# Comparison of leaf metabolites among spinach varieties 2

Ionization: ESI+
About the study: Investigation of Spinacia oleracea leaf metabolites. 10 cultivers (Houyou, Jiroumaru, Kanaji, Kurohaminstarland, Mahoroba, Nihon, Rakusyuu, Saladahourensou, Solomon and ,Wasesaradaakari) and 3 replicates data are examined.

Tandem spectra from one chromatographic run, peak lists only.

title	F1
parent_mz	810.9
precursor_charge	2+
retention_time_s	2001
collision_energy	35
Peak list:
- 308.3: 3
- 439.3: 4
- 456.3: 3
- 538.2: 4
- 665.7: 4
- 666.3: 24
- 671.2: 5
- 679.9: 53
- 680.5: 43
- 722.5: 14
- 723.2: 12
- 727.7: 8
- 728.6: 3
- 736.3: 100
- 737.0: 76
- 787.9: 17
- 788.6: 16
- 793.3: 17
- 794.0: 7
- 801.8: 7
- 994.5: 3
- 995.7: 3
- 1065.5: 12
- 1066.5: 9
- 1164.5: 27
- 1165.5: 15
- 1221.6: 14
- 1222.6: 7
//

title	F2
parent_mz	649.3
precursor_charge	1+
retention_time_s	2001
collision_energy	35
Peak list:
- 244.9: 27
- 313.3: 21
- 345.1: 31
- 411.6: 22
- 457.8: 26
- 559.2: 100
- 614.5: 33
- 616.7: 27
- 618.3: 40
- 632.2: 34
//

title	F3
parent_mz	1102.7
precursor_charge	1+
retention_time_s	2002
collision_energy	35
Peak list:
- 339.3: 5
- 372.1: 3
- 485.3: 18
- 486.3: 13
- 504.3: 4
- 536.3: 3
- 607.3: 11
- 608.3: 4
- 632.5: 5
- 647.3: 28
- 648.3: 14
- 665.3: 100
- 666.4: 40
- 745.4: 4
- 833.7: 2
- 834.5: 3
- 891.5: 6
- 892.4: 11
- 893.4: 3
- 970.4: 4
- 971.4: 5
- 988.4: 5
- 989.5: 4
- 1043.4: 13
- 1044.5: 12
- 1074.6: 3
- 1083.6: 22
- 1084.7: 23
//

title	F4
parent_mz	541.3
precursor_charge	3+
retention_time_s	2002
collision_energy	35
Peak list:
- 482.3: 2
- 489.7: 1
- 491.6: 14
- 497.8: 1
- 498.4: 2
- 510.0: 10
- 525.3: 2
- 526.0: 5
- 583.2: 3
- 626.4: 2
- 680.3: 4
- 736.8: 100
- 808.3: 1
- 1222.6: 2
//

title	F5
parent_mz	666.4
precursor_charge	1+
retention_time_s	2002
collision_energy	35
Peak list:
- 210.3: 23
- 211.4: 4
- 215.1: 26
- 235.2: 3
- 286.2: 3
- 306.9: 6
- 325.1: 100
- 339.3: 6
- 340.5: 20
- 391.4: 8
- 395.4: 6
- 459.5: 5
- 469.3: 20
- 475.4: 9
- 485.8: 4
- 486.9: 70
- 487.6: 4
- 505.6: 18
- 519.2: 9
- 525.2: 3
- 578.4: 4
- 607.4: 3
- 616.8: 3
- 631.2: 21
- 632.2: 4
- 638.4: 16
- 648.3: 42
- 649.2: 7
//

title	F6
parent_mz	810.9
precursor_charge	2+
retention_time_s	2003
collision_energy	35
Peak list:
- 308.4: 3
- 439.3: 3
- 456.4: 3
- 555.4: 3
- 665.9: 14
- 666.5: 14
- 680.1: 88
- 681.0: 9
- 722.6: 28
- 723.5: 3
- 727.5: 3
- 728.2: 4
- 736.4: 100
- 737.1: 79
- 788.1: 28
- 789.0: 4
- 792.8: 3
- 793.7: 9
- 794.7: 3
- 801.8: 7
- 994.4: 6
- 1065.6: 12
- 1066.6: 5
- 1164.6: 29
- 1165.6: 14
- 1166.6: 3
- 1221.5: 9
- 1222.5: 7
//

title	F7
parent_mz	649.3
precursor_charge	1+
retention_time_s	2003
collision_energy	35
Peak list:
- 330.3: 9
- 344.8: 5
- 433.3: 12
- 437.6: 22
- 545.4: 5
- 621.5: 22
- 631.5: 100
//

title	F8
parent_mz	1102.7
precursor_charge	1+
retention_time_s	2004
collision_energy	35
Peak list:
- 339.3: 8
- 372.2: 3
- 391.4: 3
- 485.4: 25
- 486.3: 16
- 504.3: 5
- 536.3: 3
- 598.4: 4
- 607.3: 8
- 608.4: 5
- 632.4: 4
- 647.3: 32
- 648.4: 16
- 665.3: 100
- 666.3: 53
- 834.3: 4
- 874.8: 4
- 891.4: 5
- 892.4: 11
- 893.4: 4
- 970.4: 4
- 971.5: 7
- 988.4: 3
- 989.5: 3
- 1043.6: 10
- 1044.5: 13
- 1083.6: 18
- 1084.5: 24
//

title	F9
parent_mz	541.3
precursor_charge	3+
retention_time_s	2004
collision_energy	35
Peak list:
- 453.8: 1
- 456.1: 1
- 457.1: 1
- 491.6: 20
- 498.0: 5
- 509.8: 8
- 525.9: 5
- 583.2: 3
- 626.2: 1
- 680.3: 5
- 736.7: 100
- 737.4: 14
- 1066.7: 1
- 1222.8: 1
//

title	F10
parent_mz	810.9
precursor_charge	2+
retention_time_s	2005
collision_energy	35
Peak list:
- 308.3: 4
- 407.3: 2
- 439.2: 2
- 456.4: 3
- 538.3: 3
- 626.4: 2
- 666.1: 21
- 680.1: 76
- 681.1: 9
- 722.7: 19
- 727.7: 8
- 728.5: 5
- 736.4: 100
- 737.0: 72
- 780.4: 2
- 788.2: 24
- 793.2: 14
- 794.1: 5
- 801.7: 7
- 994.3: 4
- 995.3: 4
- 1065.5: 9
- 1066.5: 4
- 1164.6: 24
- 1165.6: 11
- 1166.5: 4
- 1221.6: 14
- 1222.6: 10
//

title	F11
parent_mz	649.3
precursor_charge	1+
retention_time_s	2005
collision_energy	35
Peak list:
- 210.4: 30
- 221.1: 41
- 224.9: 57
- 234.1: 21
- 325.3: 52
- 365.2: 24
- 395.2: 19
- 440.4: 35
- 551.6: 23
- 576.1: 68
- 587.3: 19
- 588.5: 51
- 593.5: 18
- 605.6: 15
- 606.4: 24
- 612.9: 47
- 616.5: 49
- 631.3: 24
- 632.1: 100
//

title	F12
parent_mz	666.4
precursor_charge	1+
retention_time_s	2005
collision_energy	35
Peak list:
- 210.2: 44
- 211.4: 6
- 215.2: 5
- 304.9: 4
- 324.5: 9
- 325.3: 30
- 326.0: 4
- 339.4: 21
- 340.4: 5
- 347.2: 7
- 456.3: 12
- 469.5: 6
- 486.1: 44
- 487.1: 65
- 504.5: 7
- 515.1: 15
- 526.7: 5
- 579.5: 17
- 580.5: 14
- 603.3: 13
- 607.8: 5
- 608.5: 27
- 617.2: 7
- 620.5: 7
- 631.0: 16
- 638.3: 17
- 648.4: 100
- 649.0: 14
//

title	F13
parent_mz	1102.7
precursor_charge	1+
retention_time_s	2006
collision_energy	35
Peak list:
- 339.2: 4
- 391.3: 5
- 485.3: 16
- 486.3: 13
- 487.3: 5
- 504.3: 4
- 505.4: 4
- 537.5: 3
- 599.3: 5
- 607.2: 6
- 608.4: 8
- 632.5: 3
- 633.4: 4
- 647.3: 22
- 648.3: 31
- 665.3: 100
- 666.3: 67
- 730.3: 3
- 746.4: 5
- 891.4: 7
- 892.3: 12
- 893.3: 9
- 971.5: 6
- 988.5: 3
- 1043.8: 7
- 1044.5: 20
- 1083.6: 12
- 1084.5: 37
//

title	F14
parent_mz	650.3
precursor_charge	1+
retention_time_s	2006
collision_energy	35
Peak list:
- 329.2: 28
- 434.2: 13
- 439.5: 16
- 443.1: 21
- 487.3: 9
- 538.7: 16
- 547.2: 8
- 552.3: 52
- 560.1: 13
- 620.1: 37
- 622.8: 23
- 623.5: 20
- 632.0: 21
- 638.6: 100
//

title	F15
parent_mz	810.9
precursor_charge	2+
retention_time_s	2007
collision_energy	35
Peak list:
- 308.2: 3
- 421.3: 2
- 456.3: 2
- 666.1: 14
- 680.1: 54
- 680.9: 4
- 722.6: 13
- 723.5: 3
- 727.7: 6
- 728.5: 2
- 736.6: 100
- 737.5: 13
- 788.2: 24
- 788.9: 2
- 792.9: 4
- 793.6: 7
- 794.3: 2
- 801.7: 2
- 994.4: 3
- 995.5: 3
- 1065.4: 7
- 1066.5: 6
- 1164.6: 19
- 1165.6: 10
- 1166.7: 3
- 1221.6: 7
- 1222.6: 4
- 1223.7: 2
//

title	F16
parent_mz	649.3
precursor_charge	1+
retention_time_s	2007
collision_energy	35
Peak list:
- 247.3: 34
- 345.2: 13
- 354.4: 20
- 389.3: 19
- 391.3: 13
- 451.5: 45
- 485.2: 80
- 518.2: 48
- 545.5: 61
- 558.8: 100
- 615.7: 22
//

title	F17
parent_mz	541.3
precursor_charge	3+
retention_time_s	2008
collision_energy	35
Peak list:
- 475.1: 1
- 482.1: 2
- 491.5: 16
- 497.8: 2
- 498.4: 2
- 509.8: 9
- 525.9: 6
- 529.4: 2
- 583.1: 2
- 626.3: 2
- 680.2: 5
- 680.9: 1
- 736.8: 100
//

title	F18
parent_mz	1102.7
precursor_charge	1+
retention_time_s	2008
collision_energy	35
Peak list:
- 339.3: 7
- 391.3: 3
- 485.3: 19
- 486.3: 16
- 487.5: 3
- 504.2: 8
- 514.4: 3
- 607.4: 9
- 608.4: 7
- 632.3: 5
- 647.4: 30
- 648.5: 19
- 665.3: 100
- 666.4: 59
- 746.4: 3
- 834.5: 4
- 891.4: 5
- 892.4: 11
- 893.4: 5
- 970.6: 3
- 971.5: 7
- 988.6: 5
- 989.3: 3
- 1043.5: 13
- 1044.5: 15
- 1073.8: 3
- 1083.6: 23
- 1084.6: 32
//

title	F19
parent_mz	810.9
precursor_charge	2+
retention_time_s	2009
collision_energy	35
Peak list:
- 308.2: 2
- 411.1: 1
- 456.3: 3
- 666.1: 13
- 667.1: 2
- 680.1: 58
- 680.9: 7
- 714.1: 2
- 722.6: 13
- 727.6: 4
- 728.4: 2
- 736.6: 100
- 737.5: 10
- 780.4: 1
- 788.1: 26
- 793.2: 7
- 794.1: 4
- 801.7: 5
- 994.5: 5
- 995.7: 2
- 1065.5: 9
- 1066.5: 6
- 1164.6: 17
- 1165.6: 13
- 1166.5: 2
- 1221.6: 7
- 1222.6: 5
- 1358.5: 2
//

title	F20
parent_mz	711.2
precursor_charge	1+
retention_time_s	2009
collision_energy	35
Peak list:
- 260.1: 4
- 335.0: 1
- 344.2: 12
- 353.1: 8
- 359.1: 100
//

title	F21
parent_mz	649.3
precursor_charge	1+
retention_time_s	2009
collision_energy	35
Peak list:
- 191.3: 65
- 213.6: 68
- 261.3: 21
- 314.3: 40
- 345.0: 22
- 411.5: 27
- 451.3: 100
- 511.3: 66
- 521.1: 21
- 537.0: 95
- 589.4: 34
//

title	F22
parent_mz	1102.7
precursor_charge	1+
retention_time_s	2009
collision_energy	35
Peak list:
- 339.3: 10
- 372.2: 3
- 391.4: 5
- 485.3: 22
- 486.4: 21
- 504.3: 7
- 514.2: 5
- 536.1: 6
- 598.3: 4
- 607.4: 8
- 608.4: 4
- 632.4: 6
- 647.4: 28
- 648.3: 25
- 665.3: 100
- 666.3: 69
- 746.5: 3
- 834.4: 4
- 891.4: 7
- 892.3: 11
- 893.3: 6
- 970.5: 4
- 971.6: 7
- 989.6: 4
- 1043.4: 11
- 1044.5: 20
- 1083.5: 18
- 1084.7: 35
//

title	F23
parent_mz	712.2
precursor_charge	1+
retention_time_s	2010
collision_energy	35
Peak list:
- 260.1: 5
- 261.2: 2
- 271.1: 1
- 273.1: 1
- 299.1: 1
- 317.2: 1
- 335.1: 1
- 344.0: 13
- 345.1: 8
- 353.1: 10
- 354.1: 6
- 359.1: 100
- 360.1: 73
//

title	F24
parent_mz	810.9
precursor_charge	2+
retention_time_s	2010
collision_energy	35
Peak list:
- 456.3: 4
- 538.3: 3
- 665.8: 15
- 666.5: 15
- 679.9: 60
- 680.5: 43
- 722.6: 23
- 723.5: 3
- 727.5: 5
- 728.2: 8
- 736.3: 100
- 737.0: 97
- 788.1: 34
- 789.0: 4
- 792.9: 8
- 793.6: 13
- 801.6: 8
- 967.6: 3
- 994.4: 10
- 995.5: 4
- 1065.5: 16
- 1066.6: 6
- 1136.6: 3
- 1164.5: 30
- 1165.6: 21
- 1166.6: 4
- 1221.6: 14
- 1222.7: 7
//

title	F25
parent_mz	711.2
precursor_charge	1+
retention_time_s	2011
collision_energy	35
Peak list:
- 260.2: 4
- 299.1: 1
- 335.2: 2
- 344.1: 13
- 353.1: 9
- 359.2: 100
//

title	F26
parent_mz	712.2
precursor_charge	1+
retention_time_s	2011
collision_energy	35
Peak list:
- 260.2: 5
- 261.2: 1
- 335.1: 1
- 343.2: 1
- 344.2: 10
- 345.2: 3
- 353.1: 8
- 354.1: 3
- 359.2: 100
- 360.2: 31
//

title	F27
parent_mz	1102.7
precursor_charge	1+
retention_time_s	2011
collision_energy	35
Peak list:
- 339.2: 7
- 357.4: 4
- 372.4: 3
- 485.4: 21
- 486.3: 18
- 504.3: 6
- 514.5: 4
- 536.4: 3
- 598.4: 4
- 607.4: 12
- 637.4: 3
- 647.3: 27
- 648.3: 26
- 665.3: 100
- 666.3: 86
- 746.5: 3
- 834.4: 5
- 874.5: 4
- 891.3: 5
- 892.4: 10
- 893.5: 4
- 971.6: 9
- 988.4: 4
- 989.5: 3
- 1043.6: 10
- 1044.6: 21
- 1083.7: 12
- 1084.7: 43
//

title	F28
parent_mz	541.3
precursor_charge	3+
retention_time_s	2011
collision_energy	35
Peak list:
- 405.2: 1
- 475.5: 2
- 482.4: 2
- 491.6: 19
- 498.2: 3
- 509.8: 8
- 526.0: 5
- 582.6: 1
- 583.3: 2
- 626.5: 1
- 680.3: 4
- 680.9: 1
- 736.7: 100
- 737.5: 14
//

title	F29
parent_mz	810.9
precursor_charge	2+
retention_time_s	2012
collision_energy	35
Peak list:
- 308.3: 2
- 421.4: 1
- 456.3: 2
- 538.2: 2
- 666.1: 16
- 667.1: 2
- 671.3: 2
- 679.9: 31
- 680.5: 24
- 722.7: 14
- 723.6: 2
- 727.8: 6
- 736.6: 100
- 737.5: 11
- 787.8: 12
- 788.5: 12
- 793.2: 6
- 794.0: 4
- 801.8: 5
- 994.4: 3
- 995.5: 2
- 1065.5: 7
- 1066.5: 4
- 1164.6: 15
- 1165.6: 10
- 1166.7: 2
- 1221.5: 8
- 1222.7: 4
//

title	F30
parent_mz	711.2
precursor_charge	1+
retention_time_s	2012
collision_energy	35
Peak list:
- 260.1: 4
- 299.1: 1
- 335.1: 2
- 344.2: 13
- 353.2: 10
- 359.2: 100
//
